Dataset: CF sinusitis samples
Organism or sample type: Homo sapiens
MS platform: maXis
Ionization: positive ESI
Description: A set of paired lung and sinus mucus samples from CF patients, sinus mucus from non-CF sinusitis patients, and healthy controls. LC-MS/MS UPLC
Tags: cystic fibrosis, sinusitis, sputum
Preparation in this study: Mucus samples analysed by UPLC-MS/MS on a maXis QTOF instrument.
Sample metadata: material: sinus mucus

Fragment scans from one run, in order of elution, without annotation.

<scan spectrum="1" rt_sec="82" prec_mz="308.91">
<mass>203.06 212.92 215.93 220.93 223.44 224.89 225.96 230.93 239.92 242.88 244.97 245.41 250.90 251.91 252.05 252.92 259.42 260.92 261.94 262.92 268.41 268.91 268.97 270.42 270.91 284.40 291.40 299.89</mass>
<ab>72 100 67 57 53 69 53 57 81 53 66 53 66 54 55 67 56 81 56 54 53 55 72 82 69 58 55 61</ab>
</scan>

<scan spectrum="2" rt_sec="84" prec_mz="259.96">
<mass>100.99 109.03 126.47 133.99 140.95 142.98 144.01 162.95 165.94 168.93 178.45 194.91 195.91 198.92 199.94 213.94 217.39 217.44 218.94 222.94 230.44 231.44 231.95 236.95 239.95 242.95 247.42 254.96</mass>
<ab>22 34 29 29 25 26 27 24 27 34 23 39 23 69 23 26 32 24 100 25 28 27 25 56 31 23 28 37</ab>
</scan>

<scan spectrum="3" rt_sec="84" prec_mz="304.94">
<mass>103.99 113.96 116.94 153.07 155.92 175.94 180.95 185.91 196.34 199.43 209.88 227.89 232.41 233.06 234.40 241.39 244.91 245.90 248.94 253.45 254.90 255.89 262.43 263.91 265.91 268.40 281.92 292.01</mass>
<ab>48 35 41 42 40 36 46 39 43 41 55 42 38 38 39 36 35 100 51 39 54 39 41 61 56 44 61 43</ab>
</scan>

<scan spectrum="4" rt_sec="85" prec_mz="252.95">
<mass>98.00 112.92 136.94 145.11 146.97 157.93 160.30 160.94 162.98 167.92 178.95 180.92 192.94 193.04 198.92 198.93 200.93 203.95 209.09 216.93 218.94 230.93 231.43 234.94 236.94 239.93 240.94 252.95</mass>
<ab>41 22 25 24 25 25 28 23 24 43 24 31 23 30 31 29 51 25 23 33 29 25 25 100 47 23 30 39</ab>
</scan>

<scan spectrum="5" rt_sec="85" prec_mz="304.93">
<mass>120.07 133.06 133.98 137.05 158.92 164.97 172.03 180.95 194.91 202.39 210.89 216.90 225.39 227.89 228.89 233.90 237.88 238.40 238.92 244.93 245.90 260.92 262.88 263.42 263.91 270.93 270.95 273.39</mass>
<ab>31 33 32 35 31 33 32 37 32 35 37 38 32 43 50 32 49 36 33 33 53 31 34 31 100 32 33 34</ab>
</scan>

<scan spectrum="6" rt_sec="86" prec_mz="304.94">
<mass>175.42 194.91 199.93 200.94 208.39 209.43 215.88 222.89 226.89 227.89 227.94 228.89 232.42 233.92 235.89 238.11 244.91 245.93 246.90 248.94 256.42 261.94 262.93 263.91 267.92 287.41 290.90 297.90</mass>
<ab>26 33 39 31 27 29 32 36 27 100 32 36 32 30 54 32 34 27 46 31 32 33 28 48 31 31 27 32</ab>
</scan>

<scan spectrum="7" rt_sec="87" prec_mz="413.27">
<mass>140.96 243.40 247.88 249.06 278.94 284.87 288.94 290.91 291.95 296.20 310.92 318.88 329.55 332.96 333.91 334.86 335.87 339.53 342.24 350.89 352.88 357.86 362.38 365.25 368.88 370.88 379.97 391.88</mass>
<ab>28 30 35 27 41 34 31 34 31 32 50 28 30 30 31 39 33 29 47 57 47 32 32 28 29 100 33 28</ab>
</scan>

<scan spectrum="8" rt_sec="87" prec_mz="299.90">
<mass>115.08 136.01 141.10 163.96 197.05 205.46 211.53 212.92 216.88 226.15 226.39 230.93 233.90 241.95 243.45 250.96 252.43 256.90 257.23 259.89 260.93 261.43 267.91 269.92 270.42 273.89 281.93 291.39</mass>
<ab>54 65 54 55 56 58 59 100 62 55 55 80 54 74 64 66 63 56 63 58 71 62 62 76 61 54 64 61</ab>
</scan>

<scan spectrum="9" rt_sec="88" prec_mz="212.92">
<mass>88.95 89.95 96.99 106.96 107.96 108.47 108.96 115.97 116.93 117.75 118.94 122.94 124.97 133.98 134.48 135.05 136.48 136.95 142.98 145.95 154.97 160.99 163.96 170.96 171.93 172.97 173.97 200.95</mass>
<ab>33 12 17 23 13 13 12 60 19 12 15 13 37 100 25 13 13 24 46 14 12 12 14 13 12 24 14 14</ab>
</scan>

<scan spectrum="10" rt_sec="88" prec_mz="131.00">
<mass>101.95 116.06 116.93 117.06 117.47 117.87 118.92 120.92</mass>
<ab>32 29 100 34 13 7 38 18</ab>
</scan>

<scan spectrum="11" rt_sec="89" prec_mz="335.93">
<mass>97.99 132.10 154.02 160.03 162.01 176.94 182.90 186.92 206.89 226.40 234.88 239.94 242.91 243.87 256.89 258.88 262.88 278.90 279.92 288.90 290.91 294.90 297.89 298.01 299.90 307.41 312.92 334.22</mass>
<ab>46 51 53 47 48 47 55 49 49 48 49 48 46 47 83 47 52 56 47 49 50 72 57 55 50 77 100 58</ab>
</scan>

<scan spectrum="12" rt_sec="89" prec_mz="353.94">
<mass>184.89 194.91 203.94 212.92 215.89 216.94 224.90 240.90 252.63 257.88 264.90 266.96 270.42 273.39 275.40 276.90 278.96 294.86 294.91 296.59 300.44 307.90 315.23 319.87 323.87 325.87 329.89 330.89</mass>
<ab>32 47 32 100 38 35 35 37 37 38 33 33 40 34 41 33 31 46 36 38 40 35 42 33 36 39 32 32</ab>
</scan>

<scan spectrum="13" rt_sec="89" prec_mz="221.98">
<mass>85.89 111.12 116.99 120.08 131.01 134.95 135.94 136.95 152.95 154.91 160.90 161.09 162.01 162.94 172.97 173.94 174.90 174.99 179.96 180.95 187.95 189.09 200.92 209.42 213.42 216.96 220.07 221.92</mass>
<ab>32 28 30 29 29 78 34 30 76 28 37 33 36 55 39 30 28 29 31 100 38 31 32 27 35 27 27 33</ab>
</scan>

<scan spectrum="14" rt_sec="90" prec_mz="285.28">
<mass>134.94 136.94 139.11 146.07 155.92 175.95 180.95 190.46 191.95 196.89 198.91 202.41 207.88 212.91 214.44 215.04 215.89 219.91 230.91 233.90 234.90 234.94 238.92 249.95 261.93 270.42 271.42 273.91</mass>
<ab>48 55 48 55 65 58 61 51 61 65 100 51 53 53 75 61 67 64 50 61 50 62 48 61 68 61 50 52</ab>
</scan>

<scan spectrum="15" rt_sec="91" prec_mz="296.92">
<mass>47.04 116.94 135.00 159.96 193.90 194.91 195.89 195.91 195.98 213.92 214.90 214.93 216.94 221.92 231.43 240.42 243.91 249.64 250.96 253.92 255.88 260.89 263.41 263.93 266.97 271.91 280.90 288.89</mass>
<ab>50 76 62 48 59 74 51 53 47 50 57 52 47 50 51 61 68 49 69 47 61 100 53 62 59 61 54 49</ab>
</scan>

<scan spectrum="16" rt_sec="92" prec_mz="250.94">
<mass>82.81 155.92 172.96 173.92 180.95 182.94 183.43 192.45 194.92 198.93 201.45 206.91 208.94 211.92 212.92 214.94 216.93 217.16 220.44 221.97 226.95 229.92 230.93 234.95 237.92 243.04 247.93 248.41</mass>
<ab>46 48 41 40 42 39 45 38 40 89 41 37 44 35 60 36 100 40 36 42 37 41 45 94 47 40 40 37</ab>
</scan>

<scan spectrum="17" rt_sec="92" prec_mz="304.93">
<mass>168.91 183.05 183.09 194.91 199.93 202.95 207.15 207.88 208.93 214.93 215.88 224.89 225.43 226.91 227.92 230.42 237.88 240.90 245.90 250.89 251.91 257.39 258.92 259.40 259.90 260.91 263.91 265.04</mass>
<ab>30 27 28 31 27 35 28 29 31 29 36 33 27 29 32 30 49 27 41 27 30 31 34 30 27 30 100 31</ab>
</scan>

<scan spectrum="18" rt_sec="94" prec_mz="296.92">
<mass>97.99 147.99 152.95 158.93 164.90 169.44 180.95 194.91 212.92 216.88 218.96 221.38 223.38 230.44 230.93 234.91 238.42 239.94 248.95 255.08 267.42 269.92 271.99 273.88 276.90 278.91 294.91 296.91</mass>
<ab>55 46 50 54 54 48 49 61 79 54 59 59 48 78 60 48 57 50 51 57 54 100 58 57 47 80 60 58</ab>
</scan>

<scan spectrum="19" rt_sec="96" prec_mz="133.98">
<mass>88.95 89.96 97.96 98.46 106.96 108.12 115.97 116.33 116.47 116.93 120.95 124.97 125.28 125.49 125.97 133.98</mass>
<ab>13 15 31 16 26 5 26 12 11 100 16 41 4 3 11 45</ab>
</scan>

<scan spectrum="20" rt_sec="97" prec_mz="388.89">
<mass>225.90 232.92 235.90 236.88 242.91 261.03 278.90 282.39 283.39 289.02 291.86 292.91 297.66 298.88 299.89 314.86 316.85 321.93 329.89 336.87 340.84 341.17 341.24 350.36 350.87 352.86 354.88 354.90</mass>
<ab>60 58 63 53 67 48 57 58 48 58 68 65 57 52 56 72 69 49 52 73 50 58 58 51 67 100 71 49</ab>
</scan>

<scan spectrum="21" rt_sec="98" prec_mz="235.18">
<mass>97.99 98.46 112.99 115.01 116.93 140.96 146.91 150.91 152.93 158.93 162.06 168.93 178.92 182.94 183.91 183.94 185.96 191.94 194.91 198.93 200.93 203.94 209.93 214.94 216.93 218.94 224.93 234.95</mass>
<ab>57 52 51 59 50 87 54 56 50 53 50 64 53 60 53 60 51 100 52 88 91 60 51 98 62 75 65 97</ab>
</scan>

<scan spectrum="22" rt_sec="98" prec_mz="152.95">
<mass>116.93 120.95 128.99 134.94 135.15 135.40 136.94 136.98 152.95</mass>
<ab>90 22 18 100 7 7 16 19 16</ab>
</scan>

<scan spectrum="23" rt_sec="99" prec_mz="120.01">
<mass>100.33 100.96 107.07 116.93</mass>
<ab>7 57 70 100</ab>
</scan>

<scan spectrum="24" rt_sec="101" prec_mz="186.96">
<mass>98.98 99.95 100.93 101.94 106.94 106.97 107.96 115.97 116.47 116.94 117.96 124.97 126.97 134.48 134.94 134.98 135.48 138.00 140.97 142.98 143.49 144.01 152.96 155.95 158.97 160.90 161.96 187.14</mass>
<ab>48 45 43 52 39 41 41 41 43 47 42 80 47 75 43 54 64 39 46 50 43 40 100 52 41 47 45 44</ab>
</scan>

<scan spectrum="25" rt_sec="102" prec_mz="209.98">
<mass>97.96 106.96 115.97 122.95 124.91 124.97 125.97 127.94 133.98 134.94 134.98 136.96 138.97 140.96 142.98 143.48 146.45 150.95 152.95 155.15 158.97 160.92 161.90 163.96 176.98 179.97 184.46 186.95</mass>
<ab>47 32 55 30 26 59 53 30 73 25 25 28 27 27 100 28 25 37 26 30 50 26 26 45 52 25 25 29</ab>
</scan>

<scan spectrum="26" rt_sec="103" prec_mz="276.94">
<mass>101.95 116.93 117.93 134.94 140.92 152.95 162.93 165.90 167.91 180.95 185.92 192.44 195.90 198.97 204.93 208.43 210.94 212.92 218.08 221.93 230.93 234.95 235.95 239.93 243.01 252.96 257.40 269.93</mass>
<ab>44 82 48 58 37 100 41 41 38 68 40 43 43 67 51 38 40 50 46 49 77 49 39 49 40 41 55 37</ab>
</scan>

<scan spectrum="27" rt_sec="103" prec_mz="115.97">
<mass>106.96 110.97</mass>
<ab>77 100</ab>
</scan>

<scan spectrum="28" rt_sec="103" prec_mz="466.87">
<mass>230.93 232.94 253.05 292.91 294.90 295.87 296.91 312.93 316.85 328.88 330.92 334.87 338.15 339.50 341.86 350.88 352.88 357.21 358.88 363.86 370.88 371.81 373.81 386.86 386.91 388.84 388.90 392.81</mass>
<ab>20 25 24 33 28 21 20 22 35 19 20 26 23 23 20 31 69 20 21 20 100 22 25 22 38 21 21 21</ab>
</scan>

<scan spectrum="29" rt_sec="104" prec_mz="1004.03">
<mass>770.04 779.68 807.64 819.66 824.59 829.20 845.24 856.69 881.71 944.00 945.01 945.86 948.06 949.06</mass>
<ab>15 20 14 28 19 22 11 5 11 100 34 3 5 6</ab>
</scan>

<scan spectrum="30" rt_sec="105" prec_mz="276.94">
<mass>115.00 116.93 134.94 142.99 152.95 167.91 176.91 178.92 182.98 183.92 187.90 191.95 200.93 203.92 212.92 214.91 218.94 230.93 231.94 234.96 237.93 238.92 239.93 240.92 248.94 252.93 259.98 265.42</mass>
<ab>29 54 56 32 52 33 36 28 33 100 30 28 29 32 61 30 31 38 38 52 36 31 30 34 57 31 35 31</ab>
</scan>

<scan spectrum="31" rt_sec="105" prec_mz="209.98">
<mass>88.95 97.96 106.96 107.46 107.96 115.97 121.15 122.95 124.00 124.98 127.94 133.98 134.94 138.96 140.96 142.99 145.95 150.96 152.96 157.96 158.97 163.96 170.93 172.97 176.99 181.98 182.98 195.91</mass>
<ab>48 23 75 20 23 82 23 33 19 45 22 100 30 26 50 76 23 27 24 20 43 39 21 21 20 20 20 20</ab>
</scan>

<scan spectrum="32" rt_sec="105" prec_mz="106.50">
<mass>97.99</mass>
<ab>100</ab>
</scan>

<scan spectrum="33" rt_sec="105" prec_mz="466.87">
<mass>274.90 290.92 291.41 299.68 303.85 308.91 314.86 316.85 320.45 326.82 332.86 334.86 339.11 348.87 350.88 358.90 367.38 370.89 371.89 372.89 379.19 379.84 388.89 389.82 399.91 401.15 415.85 429.90</mass>
<ab>58 52 48 50 50 44 50 98 52 44 72 100 40 43 57 46 49 97 42 60 40 46 52 40 41 43 40 40</ab>
</scan>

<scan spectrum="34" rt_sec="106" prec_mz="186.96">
<mass>97.96 100.93 106.96 107.96 110.01 110.97 115.98 129.05 134.48 134.94 135.48 135.98 140.04 140.96 142.98 143.01 143.49 143.98 146.06 146.96 152.97 155.96 156.97 158.97 159.98 165.49 172.97 178.99</mass>
<ab>64 59 60 61 57 55 57 51 64 69 57 54 69 69 50 60 53 53 61 54 69 52 88 100 54 59 51 50</ab>
</scan>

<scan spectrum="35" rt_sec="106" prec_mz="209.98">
<mass>88.95 97.96 98.46 106.96 111.98 115.97 116.93 120.94 124.97 127.95 133.98 134.48 134.94 136.95 138.97 140.96 142.98 143.48 143.99 146.96 147.00 150.92 152.95 158.97 172.97 175.99 176.99 194.91</mass>
<ab>28 42 31 48 30 26 28 24 71 26 84 23 23 30 23 45 100 28 26 24 24 25 47 29 43 26 43 67</ab>
</scan>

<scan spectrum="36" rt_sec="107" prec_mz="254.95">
<mass>97.99 115.01 116.93 134.94 164.92 167.92 180.00 181.91 182.94 183.91 183.96 190.92 191.94 198.92 201.93 205.93 210.92 216.93 217.94 218.94 222.42 230.93 234.94 236.95 238.94 239.95 248.94 252.94</mass>
<ab>29 32 33 29 37 32 30 32 35 57 29 32 30 100 51 35 45 43 34 73 39 30 61 74 29 36 31 54</ab>
</scan>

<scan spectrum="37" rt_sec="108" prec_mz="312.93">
<mass>140.92 161.13 196.02 196.96 222.08 226.89 230.90 233.46 242.91 243.90 246.44 250.92 259.91 260.92 269.93 273.89 274.89 277.41 278.91 281.95 284.90 288.94 290.89 291.89 294.92 296.92 308.00 312.93</mass>
<ab>30 27 26 28 32 25 26 27 28 29 31 26 28 46 35 87 53 28 33 30 28 30 28 38 100 59 31 58</ab>
</scan>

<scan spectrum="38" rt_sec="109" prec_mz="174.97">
<mass>88.95 90.98 97.96 106.97 112.92 115.97 116.47 118.93 122.95 125.97 128.94 133.98 134.48 134.95 136.95 138.95 139.94 140.96 142.98 148.96 152.95 155.46 156.96 157.96 158.97 166.95 168.96 174.97</mass>
<ab>13 14 31 17 14 20 14 13 29 18 12 28 14 12 41 100 13 57 18 14 29 23 45 14 20 14 16 69</ab>
</scan>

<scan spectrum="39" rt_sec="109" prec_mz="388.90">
<mass>129.07 167.14 215.96 217.40 230.92 233.97 245.87 252.92 272.89 273.85 276.89 284.41 290.90 293.40 294.90 299.91 300.84 302.89 312.90 316.86 317.23 323.85 329.87 330.39 330.92 338.33 352.88 369.87</mass>
<ab>52 48 54 55 56 48 55 50 49 52 68 51 50 48 100 51 56 52 74 48 54 62 50 51 52 57 59 48</ab>
</scan>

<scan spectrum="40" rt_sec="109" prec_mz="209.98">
<mass>97.96 106.96 111.96 115.97 116.47 116.94 118.93 119.44 120.95 122.95 124.97 133.98 134.48 134.94 134.97 136.94 140.96 142.99 143.49 145.50 147.93 152.95 158.97 163.96 168.93 170.97 176.90 176.98</mass>
<ab>27 24 16 22 24 22 21 14 14 34 40 100 15 21 13 14 21 66 15 29 14 20 28 18 19 14 15 21</ab>
</scan>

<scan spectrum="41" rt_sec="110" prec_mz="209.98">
<mass>71.35 88.95 97.96 105.07 106.97 111.96 115.97 116.93 124.97 133.98 134.48 134.94 138.96 139.42 140.96 142.99 154.47 157.96 158.97 160.91 163.96 166.97 169.94 172.97 174.95 176.98 177.00 186.97</mass>
<ab>19 48 32 16 54 16 56 43 100 82 16 18 16 21 49 87 17 16 56 36 20 18 20 38 19 41 20 30</ab>
</scan>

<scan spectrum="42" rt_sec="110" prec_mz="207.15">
<mass>97.99 103.95 104.96 113.96 114.93 118.61 119.96 122.95 128.02 132.93 134.94 140.96 143.96 147.97 152.95 156.98 158.97 160.90 162.46 164.94 173.96 176.98 178.45 178.93 182.99 192.97 196.91 200.98</mass>
<ab>32 27 29 44 30 18 27 30 20 24 68 82 40 39 25 58 100 28 70 61 41 30 27 45 41 52 28 27</ab>
</scan>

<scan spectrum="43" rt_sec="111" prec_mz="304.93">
<mass>152.06 156.43 158.92 180.95 185.91 195.92 196.91 198.96 198.98 199.43 212.92 213.60 213.89 215.89 217.88 222.89 227.89 230.92 232.92 237.88 240.93 248.43 251.91 261.91 263.90 264.90 270.95 294.57</mass>
<ab>40 50 40 47 50 45 38 44 38 38 41 44 69 61 44 46 66 39 42 41 47 51 50 42 45 100 49 41</ab>
</scan>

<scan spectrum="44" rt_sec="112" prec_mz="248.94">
<mass>121.98 127.54 134.94 146.92 155.92 156.42 158.93 160.99 167.96 168.96 170.97 173.93 174.93 179.42 181.92 183.92 188.64 193.92 196.92 200.95 201.45 201.95 205.91 208.11 213.92 214.95 226.95 231.95</mass>
<ab>41 39 55 36 46 48 32 33 43 28 36 49 30 34 39 36 43 46 29 100 34 37 45 38 32 40 31 29</ab>
</scan>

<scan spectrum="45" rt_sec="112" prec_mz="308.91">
<mass>136.98 192.95 205.92 220.88 220.90 221.92 222.94 224.89 225.40 230.93 240.94 242.90 243.95 247.91 251.91 252.41 254.87 256.92 258.92 259.43 260.92 268.59 269.92 270.42 279.94 281.90 282.91 290.89</mass>
<ab>54 53 62 51 55 66 68 65 52 58 69 56 58 53 61 60 61 54 71 53 65 52 100 61 56 77 53 86</ab>
</scan>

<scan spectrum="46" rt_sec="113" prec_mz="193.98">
<mass>116.94 118.93 122.95 122.97 123.96 133.97 134.95 136.93 138.95 140.96 143.94 144.98 148.92 152.95 154.98 156.98 161.50 163.89 164.94 168.92 170.93 170.96 175.01 176.97 177.98 178.99 186.94 188.98</mass>
<ab>24 39 61 44 36 35 47 42 26 52 56 52 35 38 43 37 26 36 41 37 47 100 40 38 37 39 33 28</ab>
</scan>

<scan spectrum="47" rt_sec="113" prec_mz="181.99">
<mass>95.97 97.96 100.93 101.94 106.96 113.97 115.97 116.18 118.94 124.97 130.97 131.97 133.98 134.94 136.08 136.94 138.02 142.99 143.98 152.95 154.95 154.96 155.89 163.45 168.93 172.97 175.00 176.98</mass>
<ab>27 30 37 58 32 78 29 42 32 38 42 41 100 87 29 39 34 75 34 30 38 35 36 32 32 39 28 38</ab>
</scan>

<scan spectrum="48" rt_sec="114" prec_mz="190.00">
<mass>76.29 106.96 116.93 124.96 130.96 134.94 135.10 136.94 141.02 143.08 147.48 152.96 168.93 170.96 176.90</mass>
<ab>5 62 100 56 39 47 45 62 25 60 71 18 52 96 50</ab>
</scan>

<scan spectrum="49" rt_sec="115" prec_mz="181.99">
<mass>88.95 97.96 105.07 106.96 111.96 115.97 116.93 117.93 118.93 120.02 122.95 124.05 124.98 133.98 134.94 134.98 136.45 137.94 138.96 142.98 151.93 152.96 154.96 164.93 164.97 172.97 173.00 176.98</mass>
<ab>67 43 30 67 33 30 99 32 31 31 34 30 54 53 87 31 30 30 48 71 34 100 39 36 34 32 30 34</ab>
</scan>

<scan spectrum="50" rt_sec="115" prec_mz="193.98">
<mass>93.03 100.99 101.95 116.94 125.03 125.28 133.98 134.94 136.94 140.97 150.92 150.96 152.91 152.95 168.92 170.92 170.96 174.97 175.00 176.93 176.98 177.02 178.45 178.91 180.92 183.90 185.05 191.90</mass>
<ab>36 17 33 41 11 14 53 100 31 30 16 21 13 32 20 25 29 30 28 22 32 26 42 28 32 30 32 36</ab>
</scan>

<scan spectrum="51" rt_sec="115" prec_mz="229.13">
<mass>97.99 100.93 102.95 112.96 116.79 118.94 119.01 128.95 134.94 142.96 150.98 152.95 162.94 164.93 165.92 170.96 173.93 174.96 178.44 178.91 182.43 182.93 184.92 194.91 201.45 201.56 208.43 212.93</mass>
<ab>87 45 48 50 45 48 50 43 50 44 45 46 100 93 54 85 50 48 47 67 52 50 48 90 49 63 60 88</ab>
</scan>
